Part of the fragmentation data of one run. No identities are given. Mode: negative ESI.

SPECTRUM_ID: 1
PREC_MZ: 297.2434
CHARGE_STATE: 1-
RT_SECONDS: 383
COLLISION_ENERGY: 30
m/z, norm. int.
215.0923, 5
297.2443, 100
END

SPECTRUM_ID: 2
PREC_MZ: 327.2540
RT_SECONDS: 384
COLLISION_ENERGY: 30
m/z, norm. int.
59.0139, 55
87.0088, 25
149.0773, 20
151.8241, 21
171.1814, 20
318.1635, 21
327.2566, 100
END

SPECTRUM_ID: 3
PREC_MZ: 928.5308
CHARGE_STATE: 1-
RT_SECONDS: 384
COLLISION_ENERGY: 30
m/z, norm. int.
106.0138, 15
141.0168, 100
160.0537, 15
197.9424, 16
405.3402, 17
683.0937, 16
745.6105, 16
END

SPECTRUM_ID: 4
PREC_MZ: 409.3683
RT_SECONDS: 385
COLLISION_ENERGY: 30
m/z, norm. int.
69.9808, 1
409.3690, 100
END

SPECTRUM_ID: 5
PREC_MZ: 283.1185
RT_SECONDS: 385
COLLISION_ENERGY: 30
m/z, norm. int.
282.2508, 1
283.2643, 100
283.3297, 1
283.3466, 1
END

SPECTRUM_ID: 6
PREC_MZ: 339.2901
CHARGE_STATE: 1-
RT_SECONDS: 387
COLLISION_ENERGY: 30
m/z, norm. int.
98.0532, 9
339.2889, 100
END

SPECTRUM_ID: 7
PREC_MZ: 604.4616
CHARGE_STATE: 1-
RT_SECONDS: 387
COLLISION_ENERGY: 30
m/z, norm. int.
177.0915, 2
350.2393, 4
604.4624, 100
END

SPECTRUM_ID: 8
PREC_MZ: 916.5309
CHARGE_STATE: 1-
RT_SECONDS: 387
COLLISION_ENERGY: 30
m/z, norm. int.
126.1163, 6
141.0168, 100
253.5186, 5
557.6977, 5
END

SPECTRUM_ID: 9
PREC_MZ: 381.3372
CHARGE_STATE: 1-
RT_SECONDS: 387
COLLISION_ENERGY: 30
m/z, norm. int.
92.9573, 14
133.8654, 12
217.0043, 15
283.2652, 13
381.3404, 100
END

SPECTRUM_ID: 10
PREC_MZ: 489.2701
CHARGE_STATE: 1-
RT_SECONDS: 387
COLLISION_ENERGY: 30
m/z, norm. int.
59.0138, 100
79.9086, 37
87.0088, 64
97.0660, 53
143.0712, 58
194.8963, 42
END

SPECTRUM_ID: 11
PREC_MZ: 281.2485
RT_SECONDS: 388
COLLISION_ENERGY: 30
m/z, norm. int.
281.1406, 1
281.1830, 1
281.2487, 100
281.3305, 1
END

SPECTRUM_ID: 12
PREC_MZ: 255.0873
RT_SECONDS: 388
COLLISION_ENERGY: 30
m/z, norm. int.
87.0086, 100
END

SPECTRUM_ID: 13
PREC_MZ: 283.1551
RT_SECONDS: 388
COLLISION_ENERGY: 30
m/z, norm. int.
283.1559, 1
283.1981, 1
283.2643, 100
283.3469, 1
END

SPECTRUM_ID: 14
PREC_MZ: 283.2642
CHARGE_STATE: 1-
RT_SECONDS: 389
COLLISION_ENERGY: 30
m/z, norm. int.
283.1977, 1
283.2643, 100
283.3466, 1
END

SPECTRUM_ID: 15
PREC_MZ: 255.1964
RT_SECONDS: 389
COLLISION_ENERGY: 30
m/z, norm. int.
54.9398, 6
255.1971, 100
END

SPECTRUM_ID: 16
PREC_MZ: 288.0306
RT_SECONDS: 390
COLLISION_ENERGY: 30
m/z, norm. int.
59.0138, 100
185.9624, 6
203.9724, 12
227.9729, 14
END

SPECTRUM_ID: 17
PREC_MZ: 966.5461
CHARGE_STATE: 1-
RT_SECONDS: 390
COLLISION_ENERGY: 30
m/z, norm. int.
141.0168, 100
277.7233, 3
301.2166, 7
889.7457, 3
END

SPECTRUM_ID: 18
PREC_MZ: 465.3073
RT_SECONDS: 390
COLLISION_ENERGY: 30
m/z, norm. int.
59.0137, 100
92.0975, 30
209.7979, 31
262.2617, 35
442.7534, 36
END

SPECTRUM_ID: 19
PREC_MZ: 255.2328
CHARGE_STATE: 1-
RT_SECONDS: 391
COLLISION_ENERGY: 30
m/z, norm. int.
87.0086, 1
255.2324, 100
END

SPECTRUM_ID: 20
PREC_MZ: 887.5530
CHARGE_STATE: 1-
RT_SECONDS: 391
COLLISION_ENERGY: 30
m/z, norm. int.
168.0430, 9
203.1816, 3
204.1855, 3
224.0697, 4
257.2270, 15
258.2301, 18
259.2351, 8
301.2174, 70
302.2208, 100
303.2239, 51
304.2266, 14
527.2988, 6
528.3016, 6
812.5119, 6
813.5137, 19
END

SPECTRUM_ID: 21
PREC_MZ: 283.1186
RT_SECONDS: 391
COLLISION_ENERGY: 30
m/z, norm. int.
282.2539, 1
283.1977, 1
283.2642, 100
283.3470, 1
END

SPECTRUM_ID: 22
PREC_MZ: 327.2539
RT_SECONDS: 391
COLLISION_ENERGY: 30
m/z, norm. int.
59.0138, 46
93.9233, 15
113.0612, 24
129.1720, 20
218.1033, 17
248.9512, 22
327.2565, 100
END

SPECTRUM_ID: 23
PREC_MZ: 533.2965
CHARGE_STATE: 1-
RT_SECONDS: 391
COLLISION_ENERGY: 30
m/z, norm. int.
57.0349, 84
84.9211, 67
99.0453, 100
185.0668, 63
194.9345, 72
461.3876, 75
END

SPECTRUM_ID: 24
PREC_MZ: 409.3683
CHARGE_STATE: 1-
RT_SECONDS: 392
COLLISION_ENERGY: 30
m/z, norm. int.
365.3033, 1
409.3693, 100
END

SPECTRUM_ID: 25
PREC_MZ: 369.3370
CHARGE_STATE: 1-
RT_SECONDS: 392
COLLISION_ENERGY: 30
m/z, norm. int.
59.0139, 100
100.9031, 46
157.0319, 40
323.3322, 61
366.3876, 43
END

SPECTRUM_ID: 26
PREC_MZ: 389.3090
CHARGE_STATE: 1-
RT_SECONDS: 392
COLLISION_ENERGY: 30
m/z, norm. int.
59.0138, 100
65.0107, 5
87.0085, 9
339.3089, 5
END

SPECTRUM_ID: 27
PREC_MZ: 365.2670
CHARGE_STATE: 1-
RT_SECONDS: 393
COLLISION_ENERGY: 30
m/z, norm. int.
59.0140, 19
180.9945, 14
211.1665, 15
271.8894, 15
274.9725, 15
283.2645, 100
289.3561, 15
365.2696, 26
END

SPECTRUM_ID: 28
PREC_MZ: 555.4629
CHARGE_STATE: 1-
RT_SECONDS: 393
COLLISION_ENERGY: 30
m/z, norm. int.
59.0139, 9
101.9161, 4
555.4629, 100
END

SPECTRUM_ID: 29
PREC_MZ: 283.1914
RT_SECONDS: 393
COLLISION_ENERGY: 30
m/z, norm. int.
83.0500, 100
END

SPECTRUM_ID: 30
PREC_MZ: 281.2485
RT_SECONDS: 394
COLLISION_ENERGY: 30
m/z, norm. int.
237.1860, 1
281.2486, 100
END

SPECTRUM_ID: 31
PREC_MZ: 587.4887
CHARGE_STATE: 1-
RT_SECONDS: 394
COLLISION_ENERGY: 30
m/z, norm. int.
65.9873, 100
89.0139, 79
97.9881, 76
146.8255, 95
END

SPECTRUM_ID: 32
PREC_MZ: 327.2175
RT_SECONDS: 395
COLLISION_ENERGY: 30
m/z, norm. int.
51.0445, 56
59.0140, 100
309.2412, 61
327.2137, 74
END

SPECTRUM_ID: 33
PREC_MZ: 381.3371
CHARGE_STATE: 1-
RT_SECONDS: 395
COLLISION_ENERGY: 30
m/z, norm. int.
93.6867, 10
109.3955, 14
119.3567, 11
147.3789, 11
381.3407, 100
END

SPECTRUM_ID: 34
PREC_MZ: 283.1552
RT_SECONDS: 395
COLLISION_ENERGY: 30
m/z, norm. int.
283.1557, 1
283.1971, 1
283.2643, 100
END

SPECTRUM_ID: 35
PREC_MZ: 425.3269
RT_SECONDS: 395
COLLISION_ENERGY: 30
m/z, norm. int.
74.6442, 29
147.5199, 36
425.3276, 100
END

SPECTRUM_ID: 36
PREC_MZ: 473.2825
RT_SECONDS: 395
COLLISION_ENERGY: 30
m/z, norm. int.
58.9120, 8
59.0140, 40
87.0088, 12
138.9853, 9
473.2816, 100
END

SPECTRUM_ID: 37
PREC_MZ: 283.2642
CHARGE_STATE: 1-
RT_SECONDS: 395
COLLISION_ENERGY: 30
m/z, norm. int.
283.1560, 1
283.1971, 1
283.2643, 100
283.3295, 1
283.3463, 1
END

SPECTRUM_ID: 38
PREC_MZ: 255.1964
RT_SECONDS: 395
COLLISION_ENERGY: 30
m/z, norm. int.
255.1621, 1
255.1971, 12
255.2325, 100
255.2597, 1
END

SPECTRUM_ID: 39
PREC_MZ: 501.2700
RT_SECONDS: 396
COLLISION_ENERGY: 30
m/z, norm. int.
59.0140, 100
113.0602, 27
182.9359, 22
219.2768, 26
236.8377, 27
268.7045, 22
385.7897, 24
END

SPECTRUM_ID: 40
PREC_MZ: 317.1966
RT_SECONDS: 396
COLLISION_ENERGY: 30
m/z, norm. int.
57.0345, 35
59.0138, 100
73.0294, 27
87.0089, 46
87.0449, 25
99.0453, 49
101.0242, 28
155.8738, 26
287.6932, 28
317.1997, 56
END

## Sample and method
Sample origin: Caenorhabditis elegans
Instrument: Thermo Orbitrap ID-X Tribrid
Preparation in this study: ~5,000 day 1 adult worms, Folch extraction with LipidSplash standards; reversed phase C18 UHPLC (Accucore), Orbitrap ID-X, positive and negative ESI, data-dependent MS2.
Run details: genotype: wild type; time: day 1 adult; material: whole worms (day 1 adults); medium: NGM plates with OP50, 51 mM NaCl; method: negative mode lipidomics, C18
Study: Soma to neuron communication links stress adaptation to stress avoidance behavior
